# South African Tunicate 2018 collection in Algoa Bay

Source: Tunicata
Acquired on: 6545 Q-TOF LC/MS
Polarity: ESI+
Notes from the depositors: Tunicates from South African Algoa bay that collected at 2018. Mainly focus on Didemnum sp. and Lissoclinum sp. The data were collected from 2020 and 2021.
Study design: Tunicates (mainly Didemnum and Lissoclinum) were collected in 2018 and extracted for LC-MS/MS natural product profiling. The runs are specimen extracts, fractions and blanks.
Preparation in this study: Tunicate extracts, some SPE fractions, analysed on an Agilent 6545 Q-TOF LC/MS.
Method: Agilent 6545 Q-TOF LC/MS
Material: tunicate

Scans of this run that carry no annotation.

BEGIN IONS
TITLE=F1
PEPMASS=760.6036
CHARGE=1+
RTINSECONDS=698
93.9923 2
199.0605 12
631.5737 4
647.4769 14
660.5290 3
661.5046 8
662.5222 4
662.6026 2
664.4821 6
665.5488 1
716.6242 3
754.5176 5
760.6042 100
END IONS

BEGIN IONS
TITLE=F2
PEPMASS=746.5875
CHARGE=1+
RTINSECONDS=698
57.0694 22
643.5339 22
746.5846 100
END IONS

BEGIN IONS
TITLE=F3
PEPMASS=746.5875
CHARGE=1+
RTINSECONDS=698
67.0142 22
225.0734 20
309.2569 41
314.2793 26
435.3694 18
491.4041 26
492.3183 12
534.4411 27
538.3250 36
660.5300 18
662.5490 16
714.5633 65
728.6088 20
746.5825 100
END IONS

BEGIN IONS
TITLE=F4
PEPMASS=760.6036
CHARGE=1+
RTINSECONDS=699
397.2457 8
605.4888 18
646.5111 3
660.5111 2
661.5112 5
674.5446 5
716.6077 9
732.5753 4
743.6031 13
760.6031 100
END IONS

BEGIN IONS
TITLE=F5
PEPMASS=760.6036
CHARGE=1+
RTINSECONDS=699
152.9578 14
184.0723 26
406.3315 14
535.3007 17
598.4745 17
603.4811 20
605.4922 15
660.5183 51
661.5166 32
716.6184 17
728.5791 33
729.5858 29
730.5927 20
760.6024 100
END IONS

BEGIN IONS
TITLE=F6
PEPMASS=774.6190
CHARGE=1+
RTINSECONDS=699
81.0342 64
101.0609 37
184.0721 11
379.3287 4
508.4243 35
547.3973 33
600.4788 9
710.5635 16
728.5775 42
739.4453 4
742.5865 23
774.6204 100
END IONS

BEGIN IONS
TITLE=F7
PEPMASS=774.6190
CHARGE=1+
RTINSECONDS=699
137.1281 13
260.2314 10
349.2700 8
351.2849 26
519.3983 24
520.4304 18
601.4415 22
607.4921 17
709.5540 9
724.5999 10
742.5965 25
746.5945 9
757.6132 16
774.6230 100
END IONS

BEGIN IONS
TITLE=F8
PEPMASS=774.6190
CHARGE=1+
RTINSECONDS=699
81.0721 97
171.0568 41
208.0534 52
261.1241 95
265.8388 26
271.1656 44
438.2513 38
490.4309 27
520.4271 22
529.3718 31
535.4536 27
743.5908 100
756.5938 20
757.5943 36
END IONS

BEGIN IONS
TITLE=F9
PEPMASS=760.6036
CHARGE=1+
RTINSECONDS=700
296.1595 14
522.4031 8
562.4741 6
644.4368 32
659.4844 5
660.5114 8
661.5354 4
672.5152 28
729.5848 6
760.6060 100
END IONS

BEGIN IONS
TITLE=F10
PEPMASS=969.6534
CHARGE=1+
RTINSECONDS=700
123.0401 99
323.2564 97
449.2602 54
632.4579 73
795.5399 46
913.6272 56
925.6190 27
969.6652 100
END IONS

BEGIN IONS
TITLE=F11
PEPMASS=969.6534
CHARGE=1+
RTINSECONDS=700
121.0992 93
343.1532 65
345.1257 36
382.1768 35
399.1113 44
547.3513 53
623.4214 42
737.4996 38
772.5348 100
826.6267 65
909.6385 36
928.6614 57
934.6893 54
954.6205 41
END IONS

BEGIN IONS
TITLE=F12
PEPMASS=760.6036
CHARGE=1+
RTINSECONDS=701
467.3680 6
491.3380 10
603.4890 8
659.4934 5
673.4982 5
716.6138 12
717.6185 7
718.6259 9
760.6025 100
END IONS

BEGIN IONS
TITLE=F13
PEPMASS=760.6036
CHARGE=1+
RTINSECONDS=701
135.0484 21
211.2049 49
351.2700 31
365.1904 31
452.3040 31
465.2946 26
507.2886 43
562.4752 35
571.3621 22
591.5154 24
661.5042 26
663.4682 82
700.3455 32
760.6042 100
END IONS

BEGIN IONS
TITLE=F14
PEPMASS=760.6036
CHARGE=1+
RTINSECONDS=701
71.0841 68
105.0684 96
253.0671 32
349.1933 46
477.4067 79
481.3083 39
562.4988 43
638.4614 40
660.5126 51
666.5098 65
716.5798 44
728.5889 32
729.5689 55
760.6002 100
END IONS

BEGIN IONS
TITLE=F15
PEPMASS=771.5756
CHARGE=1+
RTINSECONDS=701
361.2299 24
461.2714 36
562.4830 35
610.6066 7
612.5878 34
619.4927 4
658.9402 7
714.5706 20
771.5814 100
END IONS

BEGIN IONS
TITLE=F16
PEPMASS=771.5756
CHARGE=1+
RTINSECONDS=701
57.0686 24
139.1083 100
211.0533 25
225.0714 52
251.0864 53
292.0482 36
460.3188 22
463.3085 21
489.3242 15
519.3597 59
590.4052 17
592.4801 24
756.6125 26
771.5762 40
END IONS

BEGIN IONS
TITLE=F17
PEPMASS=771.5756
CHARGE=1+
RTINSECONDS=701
95.0840 68
215.1457 20
417.3102 3
424.0347 100
460.3207 54
463.8860 10
490.3134 49
516.6526 11
520.4282 97
578.4722 72
654.6212 33
710.5632 38
711.5853 12
END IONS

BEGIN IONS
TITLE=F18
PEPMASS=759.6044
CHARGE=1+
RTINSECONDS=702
114.0936 39
337.2743 69
342.3110 71
349.1953 59
504.3623 96
506.3193 60
562.4806 63
604.4914 50
675.5380 53
682.5375 39
696.5461 100
716.6166 78
729.5806 54
743.5825 44
END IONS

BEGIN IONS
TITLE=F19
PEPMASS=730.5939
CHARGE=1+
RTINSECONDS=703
81.0685 33
445.2883 17
700.5845 4
730.5949 100
END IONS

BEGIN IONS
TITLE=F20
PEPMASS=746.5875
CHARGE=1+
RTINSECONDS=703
89.0597 47
518.4240 20
549.4472 19
615.4904 6
746.5876 100
END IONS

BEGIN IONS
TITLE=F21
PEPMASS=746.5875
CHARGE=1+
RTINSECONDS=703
71.0841 39
99.0826 12
131.0868 51
318.1789 34
505.4255 13
519.4551 49
585.4832 27
595.4636 33
657.2701 15
714.5614 25
715.5582 28
716.5504 21
729.5736 24
746.5877 100
END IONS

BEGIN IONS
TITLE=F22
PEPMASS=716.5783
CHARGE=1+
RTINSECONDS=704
414.3276 47
546.4127 19
632.4512 6
684.4717 31
716.5778 100
END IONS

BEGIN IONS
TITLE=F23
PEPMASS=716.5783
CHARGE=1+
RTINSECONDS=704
109.0999 6
133.1029 4
202.1549 12
329.2824 28
405.1439 25
550.3859 26
633.4964 1
653.5197 4
671.3989 11
684.5444 4
698.5726 8
716.5721 100
END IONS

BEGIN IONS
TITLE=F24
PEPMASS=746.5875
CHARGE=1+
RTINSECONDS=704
534.4420 17
535.4553 25
549.4387 11
686.5374 16
688.5154 7
715.3981 6
715.5543 8
746.5889 100
END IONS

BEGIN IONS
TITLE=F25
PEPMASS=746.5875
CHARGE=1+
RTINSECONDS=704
57.0714 78
126.0124 18
224.1288 57
523.4696 32
536.4297 33
547.4689 38
548.4578 27
579.4604 100
630.4869 19
631.4984 31
714.5610 11
717.6024 47
728.5715 10
746.5907 82
END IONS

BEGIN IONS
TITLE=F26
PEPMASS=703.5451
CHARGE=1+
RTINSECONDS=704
315.2595 16
587.4581 17
593.4049 19
661.5439 48
686.5734 5
703.5480 100
END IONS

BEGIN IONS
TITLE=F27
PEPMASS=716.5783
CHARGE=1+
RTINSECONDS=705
160.0730 5
517.3718 21
519.4037 37
716.5777 100
END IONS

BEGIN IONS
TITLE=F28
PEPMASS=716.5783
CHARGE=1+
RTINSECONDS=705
234.1502 46
311.2559 48
334.2346 54
351.2141 22
716.5824 100
END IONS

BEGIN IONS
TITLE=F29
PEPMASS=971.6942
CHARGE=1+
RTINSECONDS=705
265.0746 72
532.2924 55
699.5256 44
839.5539 38
874.4711 21
877.6441 19
883.6045 6
889.6105 100
911.6561 57
913.5935 7
914.9914 28
928.5692 8
956.5894 68
END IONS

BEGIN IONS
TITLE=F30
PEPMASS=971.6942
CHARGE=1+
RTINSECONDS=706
57.0710 82
433.2258 63
481.3559 100
502.3156 64
729.5621 97
769.5493 51
788.5855 81
799.5997 71
808.5124 45
813.5494 44
837.5728 80
915.6110 50
927.6542 63
927.7115 67
END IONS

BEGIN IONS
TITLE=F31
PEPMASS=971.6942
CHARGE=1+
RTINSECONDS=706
55.0551 66
251.1208 100
290.1410 54
337.1609 86
354.1707 50
397.1428 54
417.1797 70
434.2267 90
532.3287 87
571.3448 80
646.5641 52
716.4399 50
826.5994 49
826.6347 57
END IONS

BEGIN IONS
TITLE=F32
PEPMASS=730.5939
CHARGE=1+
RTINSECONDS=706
493.3905 1
614.5114 11
630.5105 2
644.7363 5
730.5972 100
END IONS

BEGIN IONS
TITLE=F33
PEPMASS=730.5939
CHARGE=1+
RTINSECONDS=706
184.0737 75
367.2441 12
388.1987 10
518.4540 40
578.4845 18
614.5095 80
614.9818 5
615.5123 12
616.5169 22
620.5267 9
630.5128 18
633.5143 22
671.0905 3
730.5945 100
END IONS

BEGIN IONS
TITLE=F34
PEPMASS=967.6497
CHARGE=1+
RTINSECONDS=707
259.1292 97
615.3784 52
637.4160 11
658.4407 100
685.1447 9
698.5690 79
751.5043 35
797.4592 74
869.5814 39
891.6074 32
935.6212 25
950.6288 16
967.6397 70
END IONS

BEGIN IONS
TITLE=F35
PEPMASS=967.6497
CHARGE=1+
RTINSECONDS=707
57.0343 100
135.0803 78
195.1098 87
230.0721 45
335.1792 52
393.1910 57
403.1763 47
421.1822 75
449.2103 50
518.4553 53
523.4678 47
584.4689 67
643.5212 54
813.5942 98
END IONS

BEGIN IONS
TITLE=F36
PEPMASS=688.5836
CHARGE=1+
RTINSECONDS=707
95.0852 36
226.1133 6
243.1012 14
347.2917 5
363.7450 7
380.2817 7
435.2823 8
560.4817 6
572.5011 15
688.5821 100
END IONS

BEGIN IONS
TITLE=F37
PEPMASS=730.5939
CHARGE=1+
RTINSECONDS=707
175.0307 14
213.0356 5
629.5004 7
632.5125 4
699.5179 2
730.5947 100
END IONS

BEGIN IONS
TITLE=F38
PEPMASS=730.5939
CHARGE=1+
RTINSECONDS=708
135.1146 38
217.1946 21
359.2173 19
393.3110 44
490.2841 33
495.3614 41
503.3768 25
520.4291 27
561.4562 20
580.4863 21
614.5107 20
666.5446 25
700.5665 44
730.5898 100
END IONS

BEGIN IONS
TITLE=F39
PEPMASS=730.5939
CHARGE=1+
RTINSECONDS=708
85.1001 45
107.0862 100
136.1193 56
250.0628 65
647.4654 69
713.5859 60
730.5983 43
END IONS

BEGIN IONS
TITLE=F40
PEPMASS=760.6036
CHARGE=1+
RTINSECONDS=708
248.2451 9
520.4504 1
523.4678 4
548.4620 9
590.4644 7
659.4666 8
673.4616 17
674.5348 5
685.3656 8
717.5587 8
760.6020 100
END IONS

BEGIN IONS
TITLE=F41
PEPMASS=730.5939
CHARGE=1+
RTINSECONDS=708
199.0580 11
579.4796 4
580.4832 3
614.5165 3
615.5079 11
645.5131 4
675.5212 5
714.2076 2
730.5937 100
END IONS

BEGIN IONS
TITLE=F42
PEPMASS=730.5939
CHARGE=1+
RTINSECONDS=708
249.1481 14
462.3271 7
517.3910 3
522.4509 15
578.4709 21
579.4745 5
615.5163 4
645.4980 7
666.5445 9
698.5636 15
701.5322 4
702.5499 23
712.5834 8
730.5920 100
END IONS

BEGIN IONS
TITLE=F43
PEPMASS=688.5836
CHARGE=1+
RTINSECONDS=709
500.4784 2
634.9452 3
635.0327 5
672.4966 3
688.5831 100
END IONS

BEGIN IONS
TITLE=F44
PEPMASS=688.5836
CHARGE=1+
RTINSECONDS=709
81.0687 12
83.0328 100
83.0585 2
87.0989 77
466.4269 49
658.5746 14
END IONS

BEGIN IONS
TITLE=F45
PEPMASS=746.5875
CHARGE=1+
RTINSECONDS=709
70.0652 35
149.0977 16
223.0995 84
227.0892 39
235.1318 62
507.4135 35
521.3373 22
523.3885 64
535.4390 43
601.4626 45
661.5208 19
714.5647 61
718.5790 21
746.5917 100
END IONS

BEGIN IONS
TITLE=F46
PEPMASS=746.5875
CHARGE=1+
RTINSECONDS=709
115.1106 47
225.0962 86
560.4651 64
674.4627 9
674.5450 26
715.5754 65
716.5777 20
718.5948 20
746.5800 100
END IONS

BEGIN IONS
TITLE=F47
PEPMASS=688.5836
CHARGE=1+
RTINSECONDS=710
135.0794 8
437.3625 4
658.5395 11
688.5862 100
END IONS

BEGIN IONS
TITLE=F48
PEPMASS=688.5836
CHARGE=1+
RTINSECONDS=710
259.2062 6
285.2403 10
331.0566 2
375.2451 2
560.4581 27
658.5657 7
670.5806 22
671.5701 20
688.5891 100
END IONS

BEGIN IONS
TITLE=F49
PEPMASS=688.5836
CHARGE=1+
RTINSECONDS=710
57.0705 100
62.9812 97
108.0805 39
113.0586 81
432.3071 31
519.3577 58
END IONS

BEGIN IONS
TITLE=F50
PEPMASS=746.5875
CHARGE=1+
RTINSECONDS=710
506.4203 12
715.4712 3
746.5821 100
END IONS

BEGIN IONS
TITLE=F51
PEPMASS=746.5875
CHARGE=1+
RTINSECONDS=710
85.1017 59
95.0853 23
211.0522 43
225.0707 23
264.7069 16
280.1874 2
405.2461 7
489.3618 5
510.3772 25
520.4507 5
543.4070 27
614.4734 11
709.5342 12
746.5856 100
END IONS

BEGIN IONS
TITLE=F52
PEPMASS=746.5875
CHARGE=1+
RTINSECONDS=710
72.0822 100
213.0760 76
217.1184 97
217.1484 5
392.3154 40
600.4618 7
666.5531 14
674.5353 17
675.5460 32
714.5522 70
717.5842 37
END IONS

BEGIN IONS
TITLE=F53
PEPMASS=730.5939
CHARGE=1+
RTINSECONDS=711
155.9845 2
409.4394 1
504.4355 3
522.3876 5
532.4328 1
578.4689 5
698.5624 6
700.5477 3
700.5753 2
730.5961 100
END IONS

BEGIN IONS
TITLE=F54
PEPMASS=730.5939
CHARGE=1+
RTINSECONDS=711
93.0524 8
479.2977 4
578.4772 19
579.4796 12
580.4828 7
603.5172 6
632.5168 4
666.5387 8
667.5461 4
668.5646 8
698.5688 35
699.5660 9
700.5768 16
730.5936 100
END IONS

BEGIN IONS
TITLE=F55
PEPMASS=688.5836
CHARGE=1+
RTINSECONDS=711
79.9891 18
657.5583 6
688.5822 100
END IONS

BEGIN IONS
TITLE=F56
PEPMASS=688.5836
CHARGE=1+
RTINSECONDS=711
119.0850 56
347.2528 13
391.1734 3
561.4611 11
688.5811 100
END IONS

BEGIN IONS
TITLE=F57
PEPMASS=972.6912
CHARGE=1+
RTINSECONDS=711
317.2063 6
419.1931 5
507.3263 9
570.4295 7
572.4669 7
625.3501 9
686.5189 9
720.4713 5
734.4160 10
759.4551 5
829.6258 9
889.6320 6
930.0850 3
972.6912 100
END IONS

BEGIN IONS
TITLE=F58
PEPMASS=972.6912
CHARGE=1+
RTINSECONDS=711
339.1493 5
361.2722 10
461.2949 6
478.1574 8
707.3552 7
729.5486 22
759.4989 19
787.4957 12
803.5500 20
845.6042 15
869.6009 14
869.6531 9
938.1336 5
972.6960 100
END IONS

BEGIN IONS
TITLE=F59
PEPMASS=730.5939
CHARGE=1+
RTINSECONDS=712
299.2588 2
521.4132 3
560.4899 1
564.5123 2
579.4833 3
585.3667 1
698.5603 1
712.5654 1
730.5969 100
END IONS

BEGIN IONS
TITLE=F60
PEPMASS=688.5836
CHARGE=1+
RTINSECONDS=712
94.0664 8
461.3250 11
540.3344 17
660.5379 6
671.5328 2
688.5798 100
END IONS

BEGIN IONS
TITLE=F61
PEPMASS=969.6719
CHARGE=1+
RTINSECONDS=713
657.4871 33
704.5255 35
738.5388 4
743.5995 64
751.5031 100
802.5851 66
812.5558 70
829.5355 86
911.6514 29
957.4552 37
END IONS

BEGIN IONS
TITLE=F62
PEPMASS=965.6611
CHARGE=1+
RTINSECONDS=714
177.0907 55
430.1933 38
539.1761 51
553.2301 32
571.4490 100
687.5128 54
711.1089 30
END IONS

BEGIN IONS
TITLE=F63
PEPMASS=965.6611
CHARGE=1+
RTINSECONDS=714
111.0420 100
317.1009 36
416.2287 54
638.5682 98
642.5499 38
700.5202 70
724.4985 52
795.4668 55
835.5719 43
893.6413 56
929.6182 62
929.6640 59
947.6519 81
965.6660 40
END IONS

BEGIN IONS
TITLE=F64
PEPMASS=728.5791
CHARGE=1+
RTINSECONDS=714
55.0552 74
69.0682 45
111.1144 19
184.0681 19
578.4683 46
614.5140 100
632.5212 14
633.5204 24
633.6846 13
649.5274 14
658.5389 13
667.5499 20
697.5093 36
699.5751 77
END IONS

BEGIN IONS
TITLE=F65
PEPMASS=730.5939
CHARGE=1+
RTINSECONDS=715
64.8969 1
441.3204 2
468.4202 1
578.4760 3
615.5113 4
629.5185 1
681.5293 1
686.5595 1
699.5731 1
700.5427 4
730.5936 100
END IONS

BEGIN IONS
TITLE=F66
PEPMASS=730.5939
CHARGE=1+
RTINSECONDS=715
335.1815 82
424.2745 100
434.3469 20
534.4167 19
560.4653 30
579.4699 7
614.5179 30
632.5294 16
640.4858 40
667.5451 43
688.5963 27
688.6328 4
699.5634 28
701.5690 34
END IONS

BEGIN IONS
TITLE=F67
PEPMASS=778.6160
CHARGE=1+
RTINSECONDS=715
197.0753 23
243.2033 13
280.1868 9
440.2695 38
463.3951 6
509.3409 16
658.5032 5
660.5116 18
730.5903 24
746.5839 17
778.6076 100
END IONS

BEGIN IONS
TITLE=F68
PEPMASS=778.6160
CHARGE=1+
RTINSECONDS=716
71.0849 24
128.1078 44
272.1537 28
336.2466 55
478.0912 98
549.4636 58
615.4757 55
654.5385 89
671.5745 40
682.5292 100
700.5389 30
746.5778 30
747.5854 30
760.5687 40
END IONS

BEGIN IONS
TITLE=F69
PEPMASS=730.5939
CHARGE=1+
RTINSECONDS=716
197.1143 4
307.1129 1
614.5159 3
615.5140 2
617.7684 1
697.5345 1
702.5358 1
730.5961 100
END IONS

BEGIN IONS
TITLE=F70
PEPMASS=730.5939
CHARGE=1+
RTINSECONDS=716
152.0683 70
204.1031 38
212.0524 51
268.1221 82
434.3627 16
476.4111 18
578.4724 26
614.5134 100
615.5202 24
616.5165 18
632.5303 13
633.5249 26
698.5626 79
699.1320 32
END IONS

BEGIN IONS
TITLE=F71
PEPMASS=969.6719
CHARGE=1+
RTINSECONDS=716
227.0889 61
302.3268 17
336.1893 66
420.3109 100
676.5084 94
687.4661 70
704.3124 45
867.5848 9
924.6131 26
END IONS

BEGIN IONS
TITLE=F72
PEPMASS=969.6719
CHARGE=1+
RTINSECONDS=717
209.1182 42
249.0806 48
249.1251 47
435.1673 29
467.3305 50
493.2502 55
619.4202 28
657.4065 30
703.5195 30
803.5618 38
821.5994 27
841.5592 30
953.5522 31
969.6835 100
END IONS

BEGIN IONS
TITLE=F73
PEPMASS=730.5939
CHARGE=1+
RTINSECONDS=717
159.1163 9
269.1353 4
614.5090 9
614.9214 1
615.4991 8
699.5641 12
714.5880 2
730.5945 100
END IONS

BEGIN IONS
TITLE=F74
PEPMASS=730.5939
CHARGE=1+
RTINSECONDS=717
211.0877 13
276.2238 21
364.2809 11
463.3394 9
548.4228 23
596.4919 17
614.5114 80
615.5103 18
644.4814 19
648.4747 11
698.5722 40
699.5657 13
700.5774 15
730.5952 100
END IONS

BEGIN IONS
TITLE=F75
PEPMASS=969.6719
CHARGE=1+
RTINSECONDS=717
74.0946 26
291.1529 27
339.9487 44
357.1331 45
397.2537 20
675.5005 23
728.5383 13
764.5542 15
772.3295 27
797.6176 17
882.6360 22
969.6853 100
END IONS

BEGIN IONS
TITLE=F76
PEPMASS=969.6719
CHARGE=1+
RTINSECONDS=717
57.0694 100
207.2107 29
309.0669 49
375.1741 19
391.3181 28
399.2379 43
439.3445 27
485.2426 22
658.3532 51
658.5036 22
689.3807 19
745.4765 26
853.6033 26
913.6235 19
END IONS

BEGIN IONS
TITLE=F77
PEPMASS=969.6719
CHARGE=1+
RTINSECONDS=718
85.0978 56
109.1024 30
111.0799 92
111.1154 100
131.0827 63
133.0645 39
249.0695 34
380.2430 39
644.4113 40
655.4239 29
699.5079 30
715.4253 42
826.6334 71
936.6136 52
END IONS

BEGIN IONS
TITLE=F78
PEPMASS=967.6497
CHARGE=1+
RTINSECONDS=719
95.0851 51
97.0264 80
245.1091 54
253.1402 56
287.0627 65
516.2974 32
667.5589 87
675.4667 35
715.5423 33
721.4230 34
753.5552 100
853.6085 63
867.5850 30
886.6024 30
END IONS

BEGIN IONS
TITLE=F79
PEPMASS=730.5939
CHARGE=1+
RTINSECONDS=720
84.0876 10
533.3892 2
593.4575 13
697.5527 4
698.5836 2
730.5955 100
END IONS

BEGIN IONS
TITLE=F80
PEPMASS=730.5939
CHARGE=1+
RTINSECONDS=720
109.1016 20
123.1174 8
154.0468 14
154.1411 7
161.0991 8
615.5129 11
646.5209 10
656.5698 21
685.6002 10
698.5784 24
699.5710 24
701.5308 14
713.4848 21
730.5937 100
END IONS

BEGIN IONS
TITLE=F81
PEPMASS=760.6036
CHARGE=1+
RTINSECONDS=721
152.0301 36
371.3683 7
533.2087 28
549.4757 38
675.5241 31
728.5715 10
760.6047 100
END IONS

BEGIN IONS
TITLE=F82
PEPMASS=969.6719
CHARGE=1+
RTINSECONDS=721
352.3221 29
364.3177 30
463.1926 53
701.5143 56
713.5217 33
715.4780 47
727.5400 51
787.5692 100
788.5599 49
802.5851 67
857.6581 28
935.4826 59
952.6633 23
969.6666 84
END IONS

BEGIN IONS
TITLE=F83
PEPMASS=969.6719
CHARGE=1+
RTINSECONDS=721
55.0554 76
158.1003 87
233.2264 100
324.2009 60
373.1957 40
393.1456 40
395.1881 62
463.2612 57
547.4667 53
625.3978 73
688.4191 69
713.4496 43
826.6339 98
894.6089 66
END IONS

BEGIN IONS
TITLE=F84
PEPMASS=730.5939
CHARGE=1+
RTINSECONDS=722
351.2142 11
383.2878 7
447.3243 12
693.4925 17
701.4592 3
730.5923 100
END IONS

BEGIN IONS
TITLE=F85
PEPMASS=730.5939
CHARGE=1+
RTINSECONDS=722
71.0849 34
169.0412 25
174.0982 15
252.1621 13
341.1760 33
423.2528 10
463.3043 27
465.3491 12
505.3415 20
614.5019 17
681.5583 13
698.5558 18
702.5818 10
730.5984 100
END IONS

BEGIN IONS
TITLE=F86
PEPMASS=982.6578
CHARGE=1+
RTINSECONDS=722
221.1899 100
631.4130 58
677.4001 42
771.5192 84
832.5937 15
881.5416 40
881.6265 43
907.6269 17
921.6671 35
926.6641 20
946.6041 65
END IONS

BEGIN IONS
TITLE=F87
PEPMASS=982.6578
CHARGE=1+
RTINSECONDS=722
55.0528 85
69.0685 58
149.1344 48
165.0524 45
183.1971 84
215.1050 38
261.1449 33
291.0839 67
384.1847 52
389.1924 45
409.2850 49
593.3735 100
729.4464 47
786.5793 51
END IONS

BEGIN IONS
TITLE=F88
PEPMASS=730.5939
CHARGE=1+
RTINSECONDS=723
83.0839 14
107.0845 100
107.1053 3
166.2114 5
215.1402 36
654.5081 4
668.5644 22
699.5824 28
END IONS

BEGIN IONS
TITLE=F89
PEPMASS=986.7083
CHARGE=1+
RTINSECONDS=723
329.0914 7
333.0292 9
463.3480 6
518.3206 3
549.4875 7
550.4940 2
627.3408 8
677.5164 2
687.5480 6
760.5908 7
932.6181 7
972.7305 5
986.7083 100
END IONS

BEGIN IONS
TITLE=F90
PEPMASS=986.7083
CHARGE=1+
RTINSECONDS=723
109.0989 22
177.0779 42
253.1573 33
336.2033 15
437.2096 34
481.4303 18
753.5163 16
813.6194 29
826.6317 28
827.6389 16
871.6321 25
943.6452 22
971.6843 16
986.7104 100
END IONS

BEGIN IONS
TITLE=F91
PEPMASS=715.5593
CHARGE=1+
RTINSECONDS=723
193.0466 61
263.2561 73
414.2562 63
545.4141 62
548.4558 70
565.4382 29
615.4900 38
684.5568 28
685.4904 30
685.5722 6
686.5681 100
687.5486 67
715.5562 29
END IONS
